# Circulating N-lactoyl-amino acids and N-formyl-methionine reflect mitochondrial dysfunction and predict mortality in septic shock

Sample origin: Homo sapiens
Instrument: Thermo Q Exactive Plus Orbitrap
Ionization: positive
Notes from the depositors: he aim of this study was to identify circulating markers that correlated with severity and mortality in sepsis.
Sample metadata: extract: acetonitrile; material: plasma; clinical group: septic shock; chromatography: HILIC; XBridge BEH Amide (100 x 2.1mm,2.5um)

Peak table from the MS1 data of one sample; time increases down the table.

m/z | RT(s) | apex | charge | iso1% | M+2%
207.113 | 221 | 6.1e4 | - | - | -
366.548 | 221 | 5.8e4 | - | - | -
870.078 | 221 | 5.7e4 | - | - | -
154.061 | 221 | 5.6e4 | - | - | -
140.046 | 221 | 5.5e4 | - | - | -
821.070 | 221 | 5.3e4 | - | - | -
299.258 | 221 | 5.2e4 | - | - | -
206.067 | 221 | 4.9e4 | - | - | -
448.051 | 222 | 1.3e6 | - | - | -
304.129 | 222 | 1.2e6 | 1 | 16 | -
302.123 | 222 | 9.8e5 | 1 | 17 | -
497.059 | 222 | 8.9e5 | - | - | -
266.116 | 222 | 8.4e5 | - | - | -
501.053 | 222 | 8.4e5 | - | - | -
395.047 | 222 | 5.6e5 | - | - | -
124.039 | 222 | 3.1e5 | - | - | -
550.062 | 222 | 2.5e5 | - | - | -
79.450 | 222 | 2.2e5 | - | - | -
660.063 | 222 | 2.2e5 | - | - | -
658.066 | 222 | 2.0e5 | - | - | -
454.207 | 222 | 2.0e5 | - | - | -
595.349 | 222 | 1.8e5 | 1 | 36 | -
113.107 | 222 | 1.7e5 | - | - | -
397.044 | 222 | 1.7e5 | - | - | -
447.051 | 222 | 1.5e5 | - | - | -
220.097 | 222 | 1.3e5 | - | - | -
875.071 | 222 | 1.2e5 | - | - | -
79.672 | 222 | 1.1e5 | - | - | -
603.064 | 222 | 1.0e5 | - | - | -
664.058 | 222 | 9.6e4 | - | - | -
205.064 | 222 | 8.6e4 | - | - | -
192.065 | 222 | 8.4e4 | - | - | -
593.333 | 222 | 8.3e4 | - | - | -
93.065 | 222 | 7.6e4 | - | - | -
301.118 | 222 | 7.4e4 | - | - | -
343.005 | 222 | 6.3e4 | - | - | -
549.064 | 222 | 6.2e4 | - | - | -
71.037 | 222 | 5.8e4 | - | - | -
364.552 | 222 | 5.6e4 | - | - | -
343.041 | 222 | 5.6e4 | - | - | -
449.048 | 222 | 5.5e4 | - | - | -
980.080 | 222 | 5.4e4 | - | - | -
113.046 | 222 | 4.8e4 | - | - | -
74.096 | 223 | 1.0e6 | - | - | -
144.066 | 223 | 7.3e5 | 1 | 10 | -
127.050 | 223 | 6.1e5 | - | - | -
208.043 | 223 | 6.1e5 | - | - | -
271.075 | 223 | 5.2e5 | - | - | -
155.056 | 223 | 4.3e5 | - | - | -
114.055 | 223 | 4.2e5 | - | - | -
140.016 | 223 | 3.3e5 | - | - | -
344.041 | 223 | 3.0e5 | - | - | -
311.070 | 223 | 2.8e5 | - | - | -
128.045 | 223 | 2.8e5 | - | - | -
160.097 | 223 | 2.6e5 | - | - | -
166.032 | 223 | 2.5e5 | - | - | -
295.075 | 223 | 2.5e5 | - | - | -
224.092 | 223 | 2.4e5 | - | - | -
159.076 | 223 | 2.3e5 | - | - | -
76.039 | 223 | 2.3e5 | - | - | -
126.022 | 223 | 2.1e5 | - | - | -
99.055 | 223 | 2.0e5 | - | - | -
146.081 | 223 | 1.8e5 | - | - | -
172.097 | 223 | 1.7e5 | - | - | -
182.081 | 223 | 1.7e5 | - | - | -
456.332 | 223 | 1.5e5 | - | - | -
98.060 | 223 | 1.4e5 | - | - | -
370.064 | 223 | 1.3e5 | - | - | -
167.107 | 223 | 1.2e5 | - | - | -
100.039 | 223 | 1.2e5 | - | - | -
225.069 | 223 | 1.1e5 | - | - | -
168.033 | 223 | 1.1e5 | - | - | -
166.086 | 223 | 1.1e5 | - | - | -
272.185 | 223 | 1.1e5 | - | - | -
185.117 | 223 | 1.0e5 | - | - | -
265.142 | 223 | 9.3e4 | - | - | -
183.065 | 223 | 8.8e4 | - | - | -
194.066 | 223 | 8.5e4 | - | - | -
419.552 | 223 | 8.5e4 | - | - | -
130.086 | 223 | 8.2e4 | - | - | -
651.338 | 223 | 7.5e4 | - | - | -
128.107 | 223 | 7.5e4 | - | - | -
131.082 | 223 | 7.4e4 | - | - | -
164.038 | 223 | 6.7e4 | - | - | -
173.081 | 223 | 6.6e4 | - | - | -
198.043 | 223 | 6.2e4 | - | - | -
194.081 | 223 | 6.1e4 | - | - | -
137.060 | 223 | 5.8e4 | - | - | -
146.980 | 223 | 5.7e4 | - | - | -
214.107 | 223 | 5.5e4 | - | - | -
154.086 | 223 | 5.1e4 | - | - | -
173.092 | 223 | 4.8e4 | - | - | -
151.039 | 224 | 1.3e6 | - | - | -
255.098 | 224 | 6.7e5 | - | - | -
226.071 | 224 | 6.5e5 | - | - | -
125.071 | 224 | 6.0e5 | - | - | -
500.285 | 224 | 5.6e5 | 1 | 28 | -
113.060 | 224 | 5.5e5 | - | - | -
170.970 | 224 | 5.4e5 | - | - | -
188.128 | 224 | 5.2e5 | - | - | -
123.055 | 224 | 4.7e5 | - | - | -
445.595 | 224 | 3.3e5 | 2 | 36 | -
258.170 | 224 | 3.1e5 | 1 | 15 | -
186.076 | 224 | 2.9e5 | - | - | -
142.123 | 224 | 2.7e5 | - | - | -
236.095 | 224 | 2.6e5 | - | - | -
153.041 | 224 | 2.5e5 | - | - | -
157.061 | 224 | 2.5e5 | - | - | -
206.085 | 224 | 2.0e5 | - | - | -
97.076 | 224 | 1.9e5 | - | - | -
190.107 | 224 | 1.8e5 | - | - | -
141.066 | 224 | 1.7e5 | - | - | -
168.066 | 224 | 1.7e5 | - | - | -
138.055 | 224 | 1.6e5 | - | - | -
183.069 | 224 | 1.3e5 | - | - | -
182.102 | 224 | 1.2e5 | - | - | -
188.074 | 224 | 1.2e5 | - | - | -
217.107 | 224 | 1.2e5 | - | - | -
127.075 | 224 | 1.1e5 | - | - | -
174.076 | 224 | 1.1e5 | - | - | -
153.091 | 224 | 1.1e5 | - | - | -
388.074 | 224 | 1.1e5 | - | - | -
222.097 | 224 | 1.1e5 | - | - | -
337.175 | 224 | 9.8e4 | - | - | -
143.070 | 224 | 9.2e4 | - | - | -
171.102 | 224 | 9.1e4 | - | - | -
276.134 | 224 | 8.6e4 | - | - | -
135.080 | 224 | 8.6e4 | - | - | -
97.065 | 224 | 8.5e4 | - | - | -
186.944 | 224 | 7.7e4 | - | - | -
154.050 | 224 | 7.0e4 | - | - | -
200.092 | 224 | 6.7e4 | - | - | -
282.134 | 224 | 6.4e4 | - | - | -
109.065 | 224 | 6.4e4 | - | - | -
204.123 | 224 | 5.6e4 | - | - | -
139.075 | 224 | 5.3e4 | - | - | -
156.102 | 224 | 4.9e4 | - | - | -
500.078 | 226 | 5.8e5 | 1 | 24 | 28
340.040 | 226 | 5.6e5 | 1 | 27 | 38
182.048 | 226 | 4.1e5 | - | - | -
323.171 | 226 | 3.8e5 | - | - | -
187.071 | 226 | 2.6e5 | - | - | -
544.311 | 226 | 1.5e5 | - | - | -
224.059 | 226 | 1.3e5 | - | - | -
238.107 | 226 | 1.3e5 | - | - | -
160.060 | 226 | 1.3e5 | - | - | -
137.071 | 226 | 1.0e5 | - | - | -
315.232 | 226 | 9.4e4 | - | - | -
81.034 | 226 | 8.3e4 | - | - | -
93.070 | 226 | 8.1e4 | - | - | -
119.086 | 226 | 7.8e4 | - | - | -
190.144 | 226 | 7.0e4 | - | - | -
140.082 | 226 | 6.1e4 | - | - | -
184.097 | 226 | 6.0e4 | - | - | -
122.024 | 226 | 5.6e4 | - | - | -
109.101 | 226 | 5.4e4 | - | - | -
279.159 | 226 | 5.1e4 | - | - | -
361.166 | 226 | 5.1e4 | - | - | -
95.060 | 226 | 5.0e4 | - | - | -
202.107 | 226 | 4.9e4 | - | - | -
116.082 | 226 | 4.8e4 | - | - | -
101.035 | 226 | 4.8e4 | - | - | -
430.295 | 227 | 1.4e6 | 1 | 27 | -
448.306 | 227 | 1.3e6 | 1 | 29 | -
364.196 | 227 | 1.0e6 | 1 | 15 | -
483.343 | 227 | 8.5e5 | 1 | 29 | -
175.071 | 227 | 8.1e5 | 1 | 7 | -
412.284 | 227 | 5.5e5 | 1 | 29 | -
107.086 | 227 | 2.2e5 | - | - | -
230.102 | 227 | 2.0e5 | - | - | -
150.113 | 227 | 1.9e5 | - | - | -
102.066 | 227 | 1.8e5 | - | - | -
256.224 | 227 | 1.6e5 | - | - | -
187.097 | 227 | 1.4e5 | - | - | -
229.155 | 227 | 1.3e5 | - | - | -
393.223 | 227 | 1.3e5 | - | - | -
108.081 | 227 | 1.1e5 | - | - | -
126.055 | 227 | 1.1e5 | - | - | -
329.159 | 227 | 1.0e5 | - | - | -
131.058 | 227 | 1.0e5 | - | - | -
303.134 | 227 | 9.9e4 | - | - | -
394.172 | 227 | 7.3e4 | - | - | -
528.281 | 227 | 5.6e4 | - | - | -
269.059 | 228 | 7.0e5 | 1 | 12 | -
254.220 | 228 | 4.8e5 | - | - | -
85.028 | 228 | 4.3e5 | - | - | -
153.127 | 228 | 3.5e5 | - | - | -
135.117 | 228 | 3.4e5 | - | - | -
347.170 | 228 | 2.7e5 | - | - | -
286.140 | 228 | 2.5e5 | - | - | -
311.149 | 228 | 2.5e5 | 1 | 27 | -
253.128 | 228 | 2.3e5 | - | - | -
576.102 | 228 | 1.2e5 | - | - | -
555.310 | 228 | 1.1e5 | - | - | -
95.086 | 228 | 9.6e4 | - | - | -
81.070 | 228 | 6.0e4 | - | - | -
153.030 | 228 | 5.5e4 | - | - | -
244.066 | 229 | 7.2e5 | - | - | -
204.087 | 229 | 5.0e5 | - | - | -
180.102 | 229 | 4.7e5 | 1 | 12 | -
